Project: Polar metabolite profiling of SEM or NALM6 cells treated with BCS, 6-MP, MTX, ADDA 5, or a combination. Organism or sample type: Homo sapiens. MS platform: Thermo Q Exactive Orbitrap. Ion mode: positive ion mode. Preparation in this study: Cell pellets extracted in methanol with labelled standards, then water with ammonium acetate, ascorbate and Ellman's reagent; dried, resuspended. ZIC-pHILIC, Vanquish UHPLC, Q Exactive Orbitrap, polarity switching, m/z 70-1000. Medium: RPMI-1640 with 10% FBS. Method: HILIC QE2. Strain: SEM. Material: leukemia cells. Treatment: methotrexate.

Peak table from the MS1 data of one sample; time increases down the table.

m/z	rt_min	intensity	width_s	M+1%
154.061	3.05	6.8e5	16	-
180.124	3.05	5.0e5	56	-
207.124	3.05	4.7e5	46	-
179.129	3.05	4.7e5	24	-
127.106	3.05	4.6e5	10	-
191.093	3.05	4.4e5	25	-
217.120	3.05	4.1e5	28	-
127.050	3.05	3.9e5	85	-
205.108	3.05	3.8e5	28	-
231.098	3.05	3.0e5	24	-
134.081	3.05	2.7e5	15	-
182.104	3.05	2.6e5	55	-
250.130	3.05	2.6e5	31	-
298.139	3.05	2.3e5	35	-
200.093	3.05	2.3e5	38	-
235.119	3.05	2.2e5	25	-
231.135	3.08	5.7e5	25	-
219.135	3.08	4.1e5	61	-
243.135	3.08	3.4e5	59	-
118.050	3.08	3.0e5	10	-
179.064	3.08	2.5e5	47	-
120.048	3.08	2.3e5	16	-
203.103	3.08	1.9e5	16	-
114.055	3.10	5.1e5	25	-
180.096	3.10	3.8e5	56	-
133.079	3.10	1.9e5	12	-
200.103	3.12	2.7e5	13	-
80.021	3.12	2.5e5	12	-
100.076	3.12	2.2e5	13	-
263.125	3.12	2.2e5	10	-
139.074	3.15	1.5e6	6	-
200.055	3.15	1.4e6	21	-
162.103	3.15	1.1e6	16	-
131.060	3.15	6.9e5	6	-
99.068	3.15	6.3e5	29	-
212.103	3.15	5.6e5	54	-
180.113	3.15	5.2e5	31	-
148.063	3.15	3.8e5	9	-
267.145	3.15	3.6e5	19	-
323.033	3.15	3.2e5	22	-
298.111	3.15	2.8e5	16	-
321.119	3.15	2.7e5	25	-
129.075	3.15	2.6e5	7	-
351.129	3.15	2.6e5	27	-
194.045	3.15	2.0e5	18	-
240.080	3.17	8.9e5	22	-
228.098	3.17	4.8e5	24	-
159.076	3.17	4.5e5	57	-
170.118	3.17	3.2e5	35	-
133.061	3.20	1.9e5	13	-
100.087	3.22	1.4e6	6	-
167.129	3.22	8.2e5	50	-
84.044	3.22	4.9e5	69	-
90.055	3.22	4.6e5	25	-
150.086	3.22	3.9e5	28	-
86.073	3.22	3.2e5	28	-
171.124	3.22	3.0e5	15	-
205.120	3.22	2.5e5	19	-
71.060	3.22	2.3e5	22	-
113.107	3.22	2.2e5	25	-
732.553	3.25	1.7e6	9	-
297.108	3.25	1.4e6	25	-
703.573	3.25	1.2e6	12	-
811.603	3.25	1.2e6	7	58
758.567	3.25	1.2e6	6	-
304.299	3.25	1.0e6	13	-
808.584	3.25	1.0e6	9	-
327.118	3.25	9.8e5	28	-
734.568	3.25	9.2e5	15	-
418.070	3.25	9.0e5	15	-
796.619	3.25	8.8e5	7	-
746.604	3.25	7.8e5	12	-
166.105	3.25	6.4e5	12	-
396.085	3.25	6.3e5	15	-
420.331	3.25	5.7e5	28	-
224.103	3.25	5.4e5	31	-
339.129	3.25	5.1e5	15	-
216.087	3.25	4.8e5	25	-
206.140	3.25	4.7e5	19	-
253.082	3.25	4.7e5	21	-
769.554	3.25	4.2e5	16	-
296.131	3.25	4.0e5	35	-
783.571	3.25	3.9e5	16	-
324.064	3.25	3.7e5	21	-
308.124	3.25	3.6e5	21	-
451.026	3.25	3.4e5	12	-
229.119	3.25	3.2e5	48	-
226.082	3.25	2.9e5	13	-
238.130	3.25	2.5e5	42	-
435.150	3.25	2.2e5	7	-
255.109	3.25	2.1e5	16	-
289.103	3.25	1.9e5	16	-
140.071	3.27	1.6e6	13	-
184.108	3.27	9.8e5	22	-
192.087	3.27	6.0e5	18	-
257.113	3.27	5.0e5	28	-
280.129	3.27	3.8e5	47	-
172.060	3.27	3.3e5	24	-
284.124	3.27	3.2e5	51	-
239.103	3.27	2.4e5	9	-
256.129	3.27	2.4e5	42	-
246.097	3.27	2.1e5	26	-
353.097	3.27	2.0e5	16	-
199.071	3.27	1.9e5	16	-
124.096	3.30	2.8e5	60	-
140.118	3.32	5.2e5	55	-
169.145	3.32	3.0e5	29	-
179.112	3.32	1.8e5	21	-
122.060	3.32	1.7e5	35	-
289.091	3.35	6.8e5	23	-
152.034	3.35	2.1e5	21	-
196.108	3.37	1.0e6	29	-
166.090	3.37	9.4e5	29	-
329.097	3.37	8.2e5	28	-
341.117	3.37	7.0e5	25	-
288.119	3.37	3.9e5	23	-
414.114	3.37	3.8e5	21	-
255.097	3.37	3.6e5	23	-
626.012	3.37	3.0e5	26	-
342.129	3.37	2.8e5	18	-
813.617	3.37	2.6e5	16	-
249.145	3.37	2.6e5	28	-
136.112	3.37	2.5e5	105	-
108.044	3.37	2.4e5	13	-
326.134	3.37	2.3e5	50	-
160.087	3.37	2.3e5	27	-
157.170	3.37	2.2e5	31	-
187.071	3.37	2.0e5	32	-
190.050	3.37	1.8e5	20	-
127.039	3.39	1.7e6	19	-
112.051	3.39	1.6e6	31	-
76.039	3.39	1.4e6	20	-
107.060	3.39	1.4e6	10	-
101.035	3.39	1.4e6	20	-
139.087	3.39	1.3e6	23	-
138.055	3.39	1.0e6	29	-
72.068	3.39	6.9e5	16	-
443.093	3.39	5.1e5	25	-
119.060	3.39	4.2e5	31	-
185.103	3.39	3.9e5	18	-
236.114	3.39	3.6e5	16	-
136.051	3.39	3.5e5	60	-
84.064	3.39	3.4e5	69	-
135.080	3.39	2.9e5	12	-
181.072	3.39	2.8e5	44	-
159.113	3.39	2.8e5	217	-
234.098	3.39	2.6e5	26	-
246.135	3.39	2.4e5	19	-
147.077	3.39	2.3e5	15	-
151.062	3.39	2.2e5	19	-
233.114	3.39	2.2e5	58	-
181.991	3.39	2.1e5	12	-
132.077	3.39	1.8e5	10	-
124.100	3.39	1.8e5	20	-
191.129	3.39	1.7e5	7	-
195.088	3.42	4.7e5	18	-
192.113	3.42	3.9e5	34	-
184.084	3.42	3.1e5	28	-
337.114	3.42	2.6e5	31	-
354.129	3.42	2.6e5	29	-
223.119	3.42	2.6e5	44	-
210.087	3.42	2.3e5	49	-
179.027	3.42	2.2e5	19	-
174.089	3.42	2.1e5	29	-
299.123	3.42	1.7e5	13	-
166.061	3.42	1.6e5	12	-
124.083	3.44	1.4e6	29	-
210.099	3.44	2.4e5	19	-
96.068	3.47	6.2e5	15	-
311.087	3.47	3.4e5	22	-
111.075	3.47	2.3e5	13	-
133.061	3.47	1.6e5	19	-
168.105	3.49	3.9e5	43	-
343.130	3.49	3.2e5	10	-
158.081	3.49	2.6e5	52	-
384.140	3.49	2.2e5	28	-
169.061	3.52	7.4e5	19	-
144.066	3.52	5.4e5	16	-
280.136	3.52	4.6e5	31	-
207.074	3.52	4.1e5	18	-
172.108	3.52	2.1e5	19	-
288.071	3.54	9.6e5	15	-
120.068	3.54	6.6e5	20	-
193.078	3.54	5.9e5	15	-
254.113	3.54	2.4e5	44	-
232.154	3.57	1.4e6	22	-
82.053	3.57	1.3e6	7	-
594.042	3.57	1.2e6	16	23
98.048	3.57	8.7e5	32	-
142.050	3.57	6.6e5	23	-
152.071	3.57	5.9e5	15	-
186.089	3.57	5.0e5	22	-
242.113	3.57	4.2e5	26	-
121.040	3.57	4.2e5	16	-
235.069	3.57	3.3e5	17	-
98.068	3.57	3.2e5	7	-
211.088	3.57	3.0e5	16	-
80.049	3.57	2.6e5	50	-
147.092	3.57	2.0e5	70	-
126.055	3.59	6.7e5	50	-
254.077	3.59	3.6e5	29	-
314.134	3.59	3.0e5	52	-
341.037	3.59	2.8e5	28	-
236.066	3.59	2.5e5	23	-
206.066	3.59	2.4e5	15	-
411.096	3.59	2.2e5	22	-
285.119	3.59	2.0e5	13	-
181.061	3.59	1.9e5	36	-
80.025	3.59	1.8e5	12	-
133.079	3.59	1.5e5	16	-
321.119	3.59	1.5e5	12	-
200.103	3.61	4.0e5	19	-
180.113	3.61	2.0e5	13	-
156.066	3.64	1.1e6	55	-
306.082	3.64	7.3e5	26	-
128.071	3.64	4.9e5	23	-
878.876	3.64	2.9e5	26	-
270.097	3.64	2.8e5	51	-
135.080	3.64	2.2e5	10	-
434.101	3.66	4.7e5	23	-
198.087	3.66	2.6e5	44	-
110.060	3.66	2.2e5	10	-
250.130	3.66	1.8e5	7	-
131.034	3.69	9.7e5	12	-
369.092	3.69	3.8e5	29	-
342.129	3.69	1.7e5	23	-
166.093	3.71	7.2e5	10	-
114.068	3.71	3.7e5	16	-
244.190	3.73	2.0e5	71	-
150.027	3.73	1.7e5	168	-
316.041	3.76	1.4e6	35	-
153.066	3.76	1.1e6	35	-
279.058	3.76	7.7e5	26	-
228.196	3.76	5.8e5	58	-
466.907	3.76	5.7e5	12	-
128.090	3.76	5.5e5	17	-
269.076	3.76	5.0e5	30	-
154.990	3.76	4.2e5	22	-
452.928	3.76	4.1e5	16	-
382.070	3.76	3.0e5	47	-
240.098	3.76	2.2e5	12	-
365.091	3.76	1.9e5	12	-
298.140	3.76	1.7e5	12	-
109.076	3.78	9.6e5	86	-
732.552	3.78	6.1e5	13	-
874.923	3.78	4.2e5	19	87
394.124	3.78	3.5e5	41	-
174.103	3.78	3.4e5	25	-
324.119	3.78	3.2e5	19	-
397.087	3.78	2.1e5	33	-
115.039	3.78	2.0e5	17	-
237.087	3.78	1.7e5	14	-
99.068	3.81	4.2e5	12	-
513.020	3.81	3.2e5	40	-
260.113	3.83	1.7e6	23	14
341.097	3.83	1.2e6	55	17
482.905	3.83	3.8e5	17	-
412.936	3.83	2.7e5	13	-
470.032	3.83	2.5e5	56	-
140.071	3.83	2.0e5	10	-
663.453	3.83	2.0e5	36	-
790.621	3.83	1.8e5	7	-
272.088	3.83	1.6e5	17	-
335.105	3.86	1.4e6	39	16
448.976	3.86	1.3e6	52	-
168.066	3.86	1.2e6	20	-
174.076	3.86	1.2e6	45	-
243.097	3.86	1.0e6	35	-
873.921	3.86	9.8e5	14	-
216.106	3.86	8.3e5	41	-
269.099	3.86	7.8e5	115	-
315.118	3.86	6.4e5	36	-
155.045	3.86	3.7e5	59	-
285.108	3.86	3.6e5	64	-
428.950	3.86	2.2e5	9	-
491.104	3.86	2.1e5	9	-
278.113	3.86	1.9e5	58	-
784.581	3.86	1.9e5	7	-
685.019	3.86	1.8e5	13	-
200.093	3.86	1.6e5	23	-
198.076	3.86	1.6e5	9	-
226.118	3.88	4.8e5	32	-
246.060	3.88	4.4e5	42	-
162.076	3.88	4.3e5	43	-
287.123	3.88	4.0e5	55	-
411.943	3.88	3.7e5	17	-
846.903	3.88	3.5e5	12	-
449.968	3.88	3.5e5	30	-
322.103	3.88	2.6e5	14	-
286.140	3.88	2.2e5	80	-
285.094	3.88	2.1e5	54	-
210.087	3.88	2.0e5	17	-
144.085	3.88	2.0e5	9	-
239.139	3.88	1.9e5	68	-
110.060	3.88	1.7e5	10	-
324.017	3.90	4.4e5	26	-
234.134	3.90	2.4e5	89	-
211.119	3.90	2.3e5	26	-
113.090	3.90	2.3e5	19	-
316.114	3.90	1.9e5	14	-
167.154	3.90	1.8e5	12	-
108.068	3.90	1.7e5	45	-
99.068	3.93	5.0e5	7	-
98.075	3.93	2.3e5	10	-
124.124	3.93	2.2e5	85	-
114.103	3.93	1.9e5	13	-
172.108	3.93	1.7e5	14	-
206.140	3.93	1.7e5	22	-
260.076	3.95	2.5e5	69	-
331.113	3.95	2.3e5	16	-
359.054	3.95	1.9e5	22	-
118.065	3.98	1.8e5	19	-
306.006	3.98	1.7e5	7	-
196.060	4.00	1.2e6	39	-
230.066	4.00	9.1e5	23	-
154.050	4.00	7.3e5	26	-
229.082	4.00	6.5e5	33	-
140.034	4.00	4.9e5	22	-
166.050	4.00	2.4e5	67	-
80.049	4.00	1.6e5	13	-
342.027	4.02	3.8e5	20	-
446.003	4.02	3.0e5	13	-
258.061	4.02	2.6e5	51	-
248.076	4.02	2.2e5	43	-
124.082	4.07	1.6e6	20	-
125.093	4.07	2.9e5	9	-
231.135	4.07	1.7e5	19	-
124.083	4.10	1.1e6	40	-
86.060	4.10	6.0e5	35	-
388.087	4.10	2.3e5	23	-
181.072	4.10	1.8e5	9	-
72.044	4.10	1.8e5	17	-
168.089	4.10	1.8e5	27	-
104.071	4.12	1.7e6	26	-
257.058	4.12	2.6e5	49	-
428.951	4.12	1.8e5	32	-
184.072	4.14	8.3e5	20	-
243.061	4.14	5.6e5	56	-
268.093	4.14	3.3e5	86	-
252.108	4.14	2.7e5	32	-
139.050	4.17	9.2e5	32	-
262.092	4.17	3.3e5	43	-
222.099	4.17	1.9e5	12	-
267.097	4.17	1.9e5	30	-
223.119	4.17	1.6e5	12	-
377.166	4.17	1.5e5	29	-
260.084	4.19	1.7e5	30	-
124.102	4.19	1.6e5	12	-
287.015	4.19	1.6e5	19	-
186.076	4.22	1.8e6	20	-
257.091	4.22	7.0e5	48	-
188.092	4.22	5.9e5	84	-
215.066	4.22	5.0e5	46	-
446.010	4.22	4.0e5	54	-
257.088	4.22	3.5e5	27	-
762.591	4.22	2.3e5	16	-
460.203	4.22	2.3e5	51	-
361.124	4.22	1.9e5	32	-
326.134	4.22	1.6e5	19	-
258.074	4.24	7.1e5	52	-
372.243	4.24	4.6e5	20	-
257.095	4.24	3.0e5	39	-
380.167	4.24	2.0e5	42	-
187.108	4.24	1.9e5	39	-
399.250	4.24	1.7e5	13	-
253.104	4.29	2.5e5	32	-
285.094	4.29	1.9e5	23	-
237.087	4.31	7.9e5	20	-
298.103	4.31	3.3e5	56	-
164.055	4.31	2.9e5	13	-
167.045	4.31	1.6e5	19	-
140.071	4.31	1.6e5	14	-
155.082	4.34	1.5e6	23	8
418.961	4.34	1.4e6	39	-
151.087	4.34	1.4e6	51	-
814.933	4.34	1.1e6	35	49
841.948	4.34	7.4e5	7	37
415.098	4.34	5.7e5	55	24
124.063	4.34	5.4e5	26	-
285.054	4.34	4.7e5	20	-
214.119	4.34	2.7e5	26	-
324.243	4.34	2.4e5	27	-
146.081	4.34	2.0e5	13	-
356.108	4.34	2.0e5	55	-
127.033	4.34	1.8e5	23	-
303.070	4.34	1.8e5	22	-
199.071	4.36	4.1e5	20	-
187.071	4.36	4.0e5	20	-
276.071	4.36	4.0e5	40	-
187.126	4.36	3.5e5	195	-
146.045	4.36	3.1e5	13	-
127.039	4.36	2.7e5	30	-
137.059	4.36	1.8e5	14	-
365.091	4.36	1.6e5	16	-
113.107	4.41	2.1e5	28	-
117.085	4.43	1.5e6	6	-
309.065	4.43	1.0e6	14	-
73.076	4.43	9.9e5	10	-
225.069	4.43	9.2e5	7	-
193.109	4.43	8.3e5	6	-
